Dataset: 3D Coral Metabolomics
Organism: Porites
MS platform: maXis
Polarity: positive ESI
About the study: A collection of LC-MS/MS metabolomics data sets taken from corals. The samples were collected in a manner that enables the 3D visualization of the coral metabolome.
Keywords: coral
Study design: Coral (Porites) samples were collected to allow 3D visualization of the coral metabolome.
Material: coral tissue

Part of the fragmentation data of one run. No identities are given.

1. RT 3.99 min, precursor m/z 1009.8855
# mz,norm. int.
1009.8872,100
398.4089,21
1008.0849,21
998.4389,20
951.3336,20
876.5544,19
1008.1291,18
891.5787,18
289.1050,17
670.1007,17

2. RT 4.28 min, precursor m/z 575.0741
# mz,norm. int.
449.1139,100
495.1164,93
450.1158,68
494.1085,21
496.1219,20
497.1122,17
84.0304,17
235.0255,17
212.1127,15
393.2592,15

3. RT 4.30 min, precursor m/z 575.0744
# mz,norm. int.
495.1169,100
449.1125,98
450.1144,45
496.1210,33
497.1295,28
494.1099,26
451.1312,20
422.1169,19
575.0782,18
115.0647,17

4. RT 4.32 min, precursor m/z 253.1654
# mz,norm. int.
195.0853,100
253.1653,25
196.0908,22
182.0730,14
194.0913,10
183.0894,9
215.9111,7
132.0464,7
181.0711,7
167.0585,7

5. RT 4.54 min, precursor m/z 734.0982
# mz,norm. int.
637.1263,100
638.1309,29
557.1705,28
558.1699,24
717.0763,19
121.0514,17
639.1293,12
573.1667,11
574.1609,11
579.1554,10

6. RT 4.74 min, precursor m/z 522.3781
# mz,norm. int.
522.3790,100
334.2654,22
164.0580,14
263.0837,14
163.1071,14
329.2607,14
129.0435,13
217.0489,13
242.8336,13
173.0964,12

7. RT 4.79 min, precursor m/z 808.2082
# mz,norm. int.
195.0579,100
196.0633,17
777.1800,17
564.1925,11
197.0679,11
668.2317,10
696.2119,9
431.1931,9
401.1690,8
614.1438,8

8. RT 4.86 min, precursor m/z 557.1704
# mz,norm. int.
437.1117,100
557.1722,64
438.1121,24
450.1198,20
121.0558,15
411.2033,14
343.0663,13
555.2479,13
423.1400,13
205.0674,12

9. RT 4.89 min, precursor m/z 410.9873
# mz,norm. int.
410.9870,100
355.9117,43
353.9162,40
408.9896,28
351.9183,27
151.1052,15
357.9372,14
369.9214,14
308.1757,14
190.0485,14

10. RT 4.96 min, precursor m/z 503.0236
# mz,norm. int.
251.0119,100
253.0095,61
172.0923,47
428.9359,36
170.0761,28
211.9814,23
426.9367,23
209.9862,22
252.0142,21
130.0541,21

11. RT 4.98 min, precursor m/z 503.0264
# mz,norm. int.
251.0128,100
253.0102,73
211.9826,52
172.0904,50
131.0618,38
223.9824,38
430.9359,33
428.9423,32
207.9664,28
426.9395,28

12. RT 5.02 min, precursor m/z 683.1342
# mz,norm. int.
121.0174,100
603.1747,27
683.1417,24
587.1475,16
563.0489,11
604.1731,11
460.0430,11
122.0206,10
86.1155,10
481.1811,10

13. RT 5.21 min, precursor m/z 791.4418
# mz,norm. int.
239.1338,100
194.1118,15
240.1352,14
195.1132,11
791.4433,9
211.7917,8
251.1563,6
425.2389,6
187.9495,6
387.1887,6

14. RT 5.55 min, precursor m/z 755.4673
# mz,norm. int.
389.2263,100
677.1889,18
390.2305,17
637.1278,14
387.2071,13
357.1978,9
121.0166,9
391.2486,9
557.1795,9
438.2261,8

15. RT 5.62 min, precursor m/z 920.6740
# mz,norm. int.
680.4935,100
210.1458,99
454.3270,84
567.4131,81
341.2431,66
681.4974,54
342.2423,51
682.4957,50
455.3277,41
568.4080,40

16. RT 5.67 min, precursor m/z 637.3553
# mz,norm. int.
365.1006,100
637.3533,50
275.1948,19
335.2061,17
340.0495,14
328.2955,13
494.1651,12
307.1815,12
386.3008,12
435.2343,12

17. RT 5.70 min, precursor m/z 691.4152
# mz,norm. int.
357.2002,100
358.2042,33
127.0636,12
359.2169,12
371.2074,11
162.0877,11
380.1849,10
629.0073,9
157.0727,9
399.2104,9

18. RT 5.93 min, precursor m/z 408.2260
# mz,norm. int.
276.1889,100
408.2263,74
277.1892,10
390.2155,9
353.1582,8
129.0570,8
241.1698,7
46.0245,6
263.1127,6
262.1751,6

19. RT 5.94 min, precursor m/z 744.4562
# mz,norm. int.
408.2251,100
410.2218,37
409.2280,26
359.2164,9
411.2285,5
360.2276,3
367.7776,3
405.2043,3
276.1898,2
396.8513,2

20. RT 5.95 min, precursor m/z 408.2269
# mz,norm. int.
408.2252,100
276.1885,69
277.1904,17
278.1935,8
109.0879,5
105.0580,5
118.0872,4
214.1214,4
121.0917,4
199.1564,4

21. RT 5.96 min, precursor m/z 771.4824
# mz,norm. int.
368.2329,100
408.2251,58
212.1144,33
369.2349,30
370.2292,30
390.2339,19
389.2267,17
386.2487,17
387.2444,13
230.1258,12

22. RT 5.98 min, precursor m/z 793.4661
# mz,norm. int.
408.2261,100
409.2290,41
410.2224,32
411.2267,11
276.1893,5
405.2547,4
440.2845,4
406.2062,3
408.3003,3
434.1967,3

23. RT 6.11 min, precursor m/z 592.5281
# mz,norm. int.
242.2778,100
243.2821,23
153.0748,19
176.0645,15
242.1587,15
402.8813,14
134.8897,14
158.9621,14
294.3577,14
311.8859,14

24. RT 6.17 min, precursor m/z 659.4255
# mz,norm. int.
341.2054,100
342.2094,30
323.1947,17
343.1258,14
337.1009,11
338.1033,11
343.1839,8
345.1991,7
272.0088,7
338.1758,7

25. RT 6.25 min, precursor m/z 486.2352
# mz,norm. int.
176.0479,100
486.2352,58
177.0467,14
208.0392,11
250.0802,11
251.0728,11
456.2267,7
130.9110,7
411.2110,7
238.0647,6

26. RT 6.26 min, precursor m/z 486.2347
# mz,norm. int.
176.0471,100
486.2348,60
250.0787,15
177.0489,15
456.2171,11
244.1159,10
457.2297,7
190.0703,6
208.0372,5
454.2070,5

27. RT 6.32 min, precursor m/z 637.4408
# mz,norm. int.
341.2027,100
337.0971,20
342.2060,20
343.2196,15
301.2082,14
325.2079,11
338.1091,10
340.2480,9
371.2138,9
326.6758,8

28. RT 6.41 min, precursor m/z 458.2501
# mz,norm. int.
458.2494,100
140.0580,13
346.1068,8
168.0542,7
179.0312,7
341.1824,7
242.0318,7
427.4072,6
259.0716,6
456.2387,6

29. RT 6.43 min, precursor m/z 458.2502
# mz,norm. int.
458.2493,100
341.1789,27
359.1897,24
140.0595,15
125.0087,14
163.1450,13
117.0888,13
195.0245,13
200.0790,12
194.0928,12

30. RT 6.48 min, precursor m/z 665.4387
# mz,norm. int.
371.2176,100
373.2322,99
317.2043,81
372.2206,33
373.2767,15
374.2400,14
318.2072,12
371.1574,11
337.1029,9
369.2018,9

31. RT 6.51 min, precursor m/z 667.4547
# mz,norm. int.
373.2336,100
371.2158,39
349.2382,24
317.2059,24
374.2394,22
371.1607,21
370.1989,15
317.1461,14
209.1471,12
343.2239,12

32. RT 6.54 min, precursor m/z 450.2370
# mz,norm. int.
390.2150,100
392.2119,39
450.2360,39
391.2170,32
393.2154,6
354.2364,2

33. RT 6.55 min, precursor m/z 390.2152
# mz,norm. int.
390.2150,100
205.1413,6
354.2351,5
381.0291,5
148.0619,4
161.0872,4
326.2400,4
149.0845,4
155.0760,4
165.0882,4

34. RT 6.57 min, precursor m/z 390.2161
# mz,norm. int.
390.2147,100
357.1783,4
134.1036,2
276.0569,2
311.2583,2
229.0997,2
277.1844,2
123.1062,2
278.1052,2
147.1081,2

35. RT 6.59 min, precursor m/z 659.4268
# mz,norm. int.
341.2060,100
342.2108,26
337.1028,22
343.2181,13
390.2148,12
227.1971,9
341.2570,6
374.2368,6
373.1911,5
328.2261,5

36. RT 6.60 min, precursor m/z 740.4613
# mz,norm. int.
390.2147,100
391.2178,30
392.2137,29
373.2318,9
370.2290,4
689.3485,4
393.2181,4
367.2057,3
374.2396,3
212.1321,3

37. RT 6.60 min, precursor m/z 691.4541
# mz,norm. int.
373.2319,100
341.2056,40
374.2351,24
371.1583,10
342.2068,8
367.2173,8
343.2195,8
375.2323,6
372.1690,6
305.2338,5

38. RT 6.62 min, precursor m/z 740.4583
# mz,norm. int.
390.2126,100
373.2312,81
391.2178,51
374.2310,28
392.2151,26
390.2589,22
349.2646,16
367.7828,16
393.2209,15
155.1056,14

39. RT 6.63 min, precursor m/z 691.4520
# mz,norm. int.
373.2317,100
374.2330,44
375.2428,39
369.2365,21
341.2075,21
371.1618,15
328.2176,13
370.2388,12
342.2028,11
345.2309,10

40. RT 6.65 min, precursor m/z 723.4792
# mz,norm. int.
373.2328,100
374.2360,30
375.2328,13
214.1706,8
373.2786,8
260.1383,8
347.9603,8
177.1530,8
340.9486,8
342.2603,8

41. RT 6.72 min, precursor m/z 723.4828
# mz,norm. int.
373.2321,100
374.2311,20
183.0974,12
345.9651,11
352.9316,11
371.1549,10
87.0294,10
317.2664,10
164.9147,10
375.2462,10

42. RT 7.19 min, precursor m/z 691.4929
# mz,norm. int.
357.2363,100
358.2396,32
359.2458,10
184.0658,10
210.0449,9
357.2838,9
158.9596,9
352.2210,8
377.2513,8
295.1119,7

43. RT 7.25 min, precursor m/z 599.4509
# mz,norm. int.
599.4495,100
248.1476,22
235.0840,16
437.3931,15
438.3795,15
286.3069,15
433.2845,14
324.0229,14
429.1853,14
496.6797,14

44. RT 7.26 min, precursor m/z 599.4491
# mz,norm. int.
599.4480,100
553.2838,23
100.1088,18
207.2111,16
289.1460,16
536.2739,14
405.2394,14
166.0247,13
184.1131,13
138.0927,13

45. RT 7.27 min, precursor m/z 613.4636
# mz,norm. int.
613.4675,100
310.7814,20
418.8333,18
226.0348,18
145.0968,15
357.2545,15
563.4948,15
359.7753,14
556.1950,14
213.0029,14

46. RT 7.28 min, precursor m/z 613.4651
# mz,norm. int.
613.4667,100
507.9827,14
465.3539,14
440.0050,14
337.1111,13
133.0696,12
596.0003,12
600.4539,12
151.0622,11
258.8096,11

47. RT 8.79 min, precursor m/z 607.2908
# mz,norm. int.
607.2864,100
547.2672,42
548.2778,16
401.2017,15
181.0747,15
214.8665,14
150.9986,14
382.3030,14
205.0332,13
208.2567,13

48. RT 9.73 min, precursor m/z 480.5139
# mz,norm. int.
480.5141,100
228.2228,22
204.0726,14
140.0716,14
445.3675,11
200.0318,11
212.8291,11
185.8951,11
184.0053,11
293.1828,11

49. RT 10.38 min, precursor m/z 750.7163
# mz,norm. int.
430.6969,100
432.6905,74
372.7310,46
483.6944,36
488.6533,35
428.6974,35
370.7346,34
425.7364,31
374.7307,29
481.7035,24

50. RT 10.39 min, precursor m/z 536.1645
# mz,norm. int.
299.0584,100
149.0349,67
281.0441,47
282.2729,44
167.0470,28
225.0334,28
475.2985,25
284.2883,23
239.0923,21
300.0557,21

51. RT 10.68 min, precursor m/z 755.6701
# mz,norm. int.
488.6524,100
434.6860,86
432.6892,50
430.6926,41
490.6533,40
486.6541,38
254.8199,28
256.8134,27
372.7339,26
546.6147,24

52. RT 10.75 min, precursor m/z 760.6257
# mz,norm. int.
546.6116,100
548.6116,85
256.8156,78
432.6928,65
372.7451,46
434.6899,38
436.6857,38
602.5740,36
544.6143,34
370.7353,32

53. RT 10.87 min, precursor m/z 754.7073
# mz,norm. int.
432.6895,100
430.6936,78
490.6514,63
488.6564,63
434.6863,41
372.7358,33
254.8205,31
256.8159,27
485.7100,27
486.6587,22

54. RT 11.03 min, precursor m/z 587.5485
# mz,norm. int.
587.5502,100
256.8180,14
185.8871,13
82.9314,13
468.9809,13
168.0341,12
241.1024,12
267.1204,12
331.1941,12
316.0466,12

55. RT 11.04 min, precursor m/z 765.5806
# mz,norm. int.
254.8218,100
430.6938,71
432.6932,65
488.6556,65
490.6514,60
548.6097,48
372.7363,47
604.5665,47
256.8159,42
434.6910,41

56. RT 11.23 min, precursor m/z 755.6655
# mz,norm. int.
488.6532,100
256.8174,42
432.6917,41
430.6942,35
434.6970,25
485.6963,25
372.7378,24
436.6796,24
486.6535,23
258.8089,20

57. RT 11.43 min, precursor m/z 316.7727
# mz,norm. int.
256.1103,100
315.1713,88
213.1066,78
149.0497,69
134.9866,68
238.0953,67
80.9317,64
231.1287,64
198.9895,63
254.2593,63

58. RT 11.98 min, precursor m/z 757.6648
# mz,norm. int.
488.6526,100
432.6916,74
490.6530,52
430.6935,51
548.6157,43
546.6152,40
544.6152,38
256.8122,31
314.7717,24
494.6525,24

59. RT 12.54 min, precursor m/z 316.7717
# mz,norm. int.
213.1081,100
262.1267,90
125.0637,87
258.8125,84
278.0418,84
315.1700,83
256.1447,79
138.8950,78
257.0725,78
188.1212,76

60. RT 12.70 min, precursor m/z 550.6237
# mz,norm. int.
550.6270,100
480.7801,17
82.9315,16
254.8137,16
196.8580,15
168.0364,15
276.1261,15
298.3378,15
123.0311,13
228.0566,13

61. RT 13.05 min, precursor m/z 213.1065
# mz,norm. int.
213.1062,100
173.0851,45
145.0657,33
107.0474,29
157.0535,24
198.0828,20
172.0806,16
90.0204,13
197.0733,13
108.0539,12

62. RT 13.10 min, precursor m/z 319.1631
# mz,norm. int.
319.1659,100
213.1067,47
237.1083,34
278.1368,25
212.0959,19
238.1019,19
276.1197,13
196.0785,12
214.1506,10
124.0787,10

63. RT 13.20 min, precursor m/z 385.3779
# mz,norm. int.
324.3194,100
325.3259,17
245.8509,16
123.0311,13
241.0927,13
330.1523,12
258.1000,12
148.0813,11
274.9612,10
285.1775,10
